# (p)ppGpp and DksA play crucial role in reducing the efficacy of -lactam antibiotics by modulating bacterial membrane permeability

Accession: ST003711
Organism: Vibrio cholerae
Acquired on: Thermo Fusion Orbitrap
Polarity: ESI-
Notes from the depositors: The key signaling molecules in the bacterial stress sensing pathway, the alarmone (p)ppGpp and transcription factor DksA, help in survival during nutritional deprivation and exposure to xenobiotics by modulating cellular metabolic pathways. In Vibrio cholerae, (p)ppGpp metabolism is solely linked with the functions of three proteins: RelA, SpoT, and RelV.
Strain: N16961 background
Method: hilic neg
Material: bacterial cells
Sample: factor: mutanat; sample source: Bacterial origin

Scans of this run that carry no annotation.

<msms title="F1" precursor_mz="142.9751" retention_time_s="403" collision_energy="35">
<x>59.0135</x>
<i>100</i>
</msms>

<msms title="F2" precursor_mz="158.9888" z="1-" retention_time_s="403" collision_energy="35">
<x>59.0135 61.0176</x>
<i>100 5</i>
</msms>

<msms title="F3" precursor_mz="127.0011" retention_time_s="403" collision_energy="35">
<x>54.7817 58.9310 59.0135 60.6902 93.3851 99.6718 106.2475 108.3894 110.0483</x>
<i>8 7 100 9 9 8 7 9 8</i>
</msms>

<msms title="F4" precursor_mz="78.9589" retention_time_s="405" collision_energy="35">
<x>53.4958 66.5995 76.1436 78.9587</x>
<i>11 14 11 100</i>
</msms>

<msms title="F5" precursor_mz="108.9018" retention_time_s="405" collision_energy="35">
<x>52.4879 55.8643 60.4729 65.4826 69.8416 81.3271 89.7138 96.1433 96.2130</x>
<i>84 90 80 90 94 80 95 100 74</i>
</msms>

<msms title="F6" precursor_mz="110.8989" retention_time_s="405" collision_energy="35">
<x>53.9614 56.1469 57.2102 64.0233 99.6201</x>
<i>100 84 86 81 89</i>
</msms>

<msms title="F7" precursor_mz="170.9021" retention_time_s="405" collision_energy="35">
<x>53.9098 78.9587 96.9693 152.1971</x>
<i>7 100 39 6</i>
</msms>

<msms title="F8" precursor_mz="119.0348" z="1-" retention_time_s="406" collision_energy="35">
<x>59.0135</x>
<i>100</i>
</msms>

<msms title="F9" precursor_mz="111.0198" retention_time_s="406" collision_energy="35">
<x>86.0478 87.0078 100.0350 111.0193</x>
<i>39 38 41 100</i>
</msms>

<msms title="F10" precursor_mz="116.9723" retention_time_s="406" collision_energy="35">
<x>59.0134 73.0291 75.0083 99.9252</x>
<i>55 100 22 62</i>
</msms>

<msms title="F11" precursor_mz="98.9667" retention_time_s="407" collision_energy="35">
<x>50.8127 59.0134 60.9927 74.7594</x>
<i>20 46 100 17</i>
</msms>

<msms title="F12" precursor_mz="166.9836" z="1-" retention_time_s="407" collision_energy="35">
<x>138.9521 148.9726 162.9617 166.9826</x>
<i>72 100 35 39</i>
</msms>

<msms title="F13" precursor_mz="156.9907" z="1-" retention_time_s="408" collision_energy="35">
<x>59.0135</x>
<i>100</i>
</msms>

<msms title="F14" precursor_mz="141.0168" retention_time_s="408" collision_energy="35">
<x>59.0135</x>
<i>100</i>
</msms>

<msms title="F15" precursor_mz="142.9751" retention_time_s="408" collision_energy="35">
<x>59.0135 80.9163</x>
<i>100 6</i>
</msms>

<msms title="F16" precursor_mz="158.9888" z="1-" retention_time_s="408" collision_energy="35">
<x>59.0135 61.0176</x>
<i>100 5</i>
</msms>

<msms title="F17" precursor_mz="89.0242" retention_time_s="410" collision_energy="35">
<x>85.9547 89.0238</x>
<i>25 100</i>
</msms>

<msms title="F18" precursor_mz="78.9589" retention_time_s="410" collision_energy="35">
<x>51.1693 54.2695 58.7148 67.5416 71.7762 78.9587</x>
<i>15 14 14 19 16 100</i>
</msms>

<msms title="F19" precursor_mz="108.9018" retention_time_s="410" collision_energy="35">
<x>70.0400 70.9299 100.0843 106.9093</x>
<i>78 90 100 86</i>
</msms>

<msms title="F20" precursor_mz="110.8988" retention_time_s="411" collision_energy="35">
<x>68.4019 105.6721</x>
<i>99 100</i>
</msms>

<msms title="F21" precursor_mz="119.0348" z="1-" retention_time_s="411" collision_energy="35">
<x>59.0135</x>
<i>100</i>
</msms>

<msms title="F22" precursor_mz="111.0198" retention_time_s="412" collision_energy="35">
<x>60.4617 67.3120 69.6491 70.8021 73.1060 73.2579 80.5248 82.0633 111.0194</x>
<i>39 44 35 35 40 42 41 44 100</i>
</msms>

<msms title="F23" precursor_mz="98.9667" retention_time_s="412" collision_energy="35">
<x>59.0133 59.9482 60.9928 81.8683</x>
<i>55 18 100 25</i>
</msms>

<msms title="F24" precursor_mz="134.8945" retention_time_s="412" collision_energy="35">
<x>56.9915 59.0134 92.0249 99.9252 104.9095 134.8942</x>
<i>15 46 18 34 15 100</i>
</msms>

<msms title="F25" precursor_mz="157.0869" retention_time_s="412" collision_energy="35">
<x>59.0135</x>
<i>100</i>
</msms>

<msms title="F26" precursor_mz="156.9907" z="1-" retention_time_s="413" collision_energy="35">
<x>59.0135</x>
<i>100</i>
</msms>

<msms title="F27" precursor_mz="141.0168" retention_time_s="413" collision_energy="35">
<x>59.0135</x>
<i>100</i>
</msms>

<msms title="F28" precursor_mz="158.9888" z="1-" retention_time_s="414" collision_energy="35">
<x>59.0135</x>
<i>100</i>
</msms>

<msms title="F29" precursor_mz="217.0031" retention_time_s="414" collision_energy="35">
<x>59.0135 96.9348 157.1225 174.9919</x>
<i>100 8 10 24</i>
</msms>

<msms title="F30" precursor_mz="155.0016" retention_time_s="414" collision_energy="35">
<x>59.0135</x>
<i>100</i>
</msms>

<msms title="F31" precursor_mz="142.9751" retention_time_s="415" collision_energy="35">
<x>59.0135</x>
<i>100</i>
</msms>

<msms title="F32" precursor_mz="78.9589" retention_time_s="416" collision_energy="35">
<x>51.6879 55.7820 55.7932 70.3299 78.9587</x>
<i>15 15 16 14 100</i>
</msms>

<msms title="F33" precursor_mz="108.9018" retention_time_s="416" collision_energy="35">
<x>54.3028 54.8202 55.7879 60.7580 62.1959 70.5963 79.3010 87.8513 93.2340</x>
<i>86 86 94 97 100 93 85 96 81</i>
</msms>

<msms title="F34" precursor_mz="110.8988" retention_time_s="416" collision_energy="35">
<x>52.3885 53.5523 61.9988 69.4891 93.1759 95.5273 105.2534 108.4832</x>
<i>96 100 94 100 87 90 91 98</i>
</msms>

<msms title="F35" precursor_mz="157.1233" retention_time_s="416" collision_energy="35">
<x>59.0135</x>
<i>100</i>
</msms>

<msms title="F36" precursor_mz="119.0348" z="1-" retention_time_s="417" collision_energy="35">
<x>59.0135</x>
<i>100</i>
</msms>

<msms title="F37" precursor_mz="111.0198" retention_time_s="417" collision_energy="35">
<x>53.0465 57.9121 72.3044 111.0194</x>
<i>35 34 36 100</i>
</msms>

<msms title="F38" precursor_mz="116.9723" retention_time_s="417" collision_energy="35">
<x>59.0134 66.0435 73.0290 75.0082 99.9254</x>
<i>92 26 100 46 35</i>
</msms>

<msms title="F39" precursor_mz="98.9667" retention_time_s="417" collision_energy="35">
<x>51.3616 52.5082 54.8619 55.7487 57.3997 59.0134 60.9927 62.1175 80.0956 80.2913 94.5528</x>
<i>18 17 18 20 20 36 100 19 19 19 20</i>
</msms>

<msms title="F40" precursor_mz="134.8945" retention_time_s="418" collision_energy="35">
<x>59.0134 92.0252 95.0447 99.9250 107.0361 134.8941</x>
<i>59 29 23 39 29 100</i>
</msms>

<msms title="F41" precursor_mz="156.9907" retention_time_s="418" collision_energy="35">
<x>59.0135</x>
<i>100</i>
</msms>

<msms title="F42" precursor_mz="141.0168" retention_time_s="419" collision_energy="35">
<x>59.0135</x>
<i>100</i>
</msms>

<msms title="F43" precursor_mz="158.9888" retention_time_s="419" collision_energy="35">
<x>59.0135 60.0167 61.0176</x>
<i>100 4 4</i>
</msms>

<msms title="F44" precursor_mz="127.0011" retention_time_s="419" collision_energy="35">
<x>59.0135 70.3376 74.4530 77.2315 80.8057 89.0219 89.4588 90.1948 90.6731 98.9590 101.6592</x>
<i>100 8 8 9 8 9 9 10 9 8 9</i>
</msms>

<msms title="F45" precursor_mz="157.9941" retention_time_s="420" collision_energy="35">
<x>59.0135 60.0168</x>
<i>100 31</i>
</msms>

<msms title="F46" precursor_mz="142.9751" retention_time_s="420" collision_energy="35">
<x>59.0135</x>
<i>100</i>
</msms>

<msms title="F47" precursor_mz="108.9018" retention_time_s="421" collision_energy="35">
<x>51.3700 55.1295 55.7490 72.2134 72.7850 80.7481 83.6962 106.5660 107.1853</x>
<i>88 85 87 82 100 93 94 83 90</i>
</msms>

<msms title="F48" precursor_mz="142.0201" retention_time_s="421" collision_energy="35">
<x>59.0135 60.0169</x>
<i>100 19</i>
</msms>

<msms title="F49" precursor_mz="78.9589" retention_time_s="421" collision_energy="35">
<x>50.5872 51.5547 52.7943 58.5256 60.6618 69.5244 73.5312 78.9585</x>
<i>26 20 22 23 23 25 22 100</i>
</msms>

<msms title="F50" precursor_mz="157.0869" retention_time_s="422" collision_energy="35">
<x>59.0135</x>
<i>100</i>
</msms>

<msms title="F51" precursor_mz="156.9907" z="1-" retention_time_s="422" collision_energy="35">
<x>59.0135</x>
<i>100</i>
</msms>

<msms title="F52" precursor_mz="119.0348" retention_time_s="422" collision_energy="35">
<x>59.0135</x>
<i>100</i>
</msms>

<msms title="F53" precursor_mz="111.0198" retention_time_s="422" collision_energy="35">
<x>51.6756 54.6188 54.8003 65.6808 65.8250 84.7287 111.0195</x>
<i>86 70 76 78 81 80 100</i>
</msms>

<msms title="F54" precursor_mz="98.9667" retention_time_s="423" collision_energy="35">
<x>54.2560 54.4401 60.3996 63.1934 70.2066</x>
<i>80 76 85 80 100</i>
</msms>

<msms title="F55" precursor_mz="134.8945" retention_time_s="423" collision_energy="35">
<x>59.0134 107.0359</x>
<i>100 41</i>
</msms>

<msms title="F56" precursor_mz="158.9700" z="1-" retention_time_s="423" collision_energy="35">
<x>59.0135 61.0178</x>
<i>100 5</i>
</msms>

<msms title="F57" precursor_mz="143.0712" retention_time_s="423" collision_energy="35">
<x>59.0135</x>
<i>100</i>
</msms>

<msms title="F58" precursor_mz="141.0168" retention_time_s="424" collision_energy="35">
<x>59.0135</x>
<i>100</i>
</msms>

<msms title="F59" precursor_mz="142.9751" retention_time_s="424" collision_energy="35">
<x>59.0135</x>
<i>100</i>
</msms>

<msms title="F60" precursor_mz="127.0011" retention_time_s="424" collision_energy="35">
<x>50.7473 51.7185 53.8277 59.0135 59.9144 64.4173 64.4338 66.2510 69.4488 105.1539 108.3786</x>
<i>13 14 11 100 13 13 12 14 12 13 12</i>
</msms>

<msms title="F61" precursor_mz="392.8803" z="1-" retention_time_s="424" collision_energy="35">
<x>59.0135 156.9904</x>
<i>100 34</i>
</msms>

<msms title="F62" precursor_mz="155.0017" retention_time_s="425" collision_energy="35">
<x>59.0135</x>
<i>100</i>
</msms>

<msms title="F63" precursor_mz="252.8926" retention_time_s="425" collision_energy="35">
<x>59.0135 71.9231 76.0121 88.0500 91.8678 194.2266</x>
<i>100 11 15 14 11 13</i>
</msms>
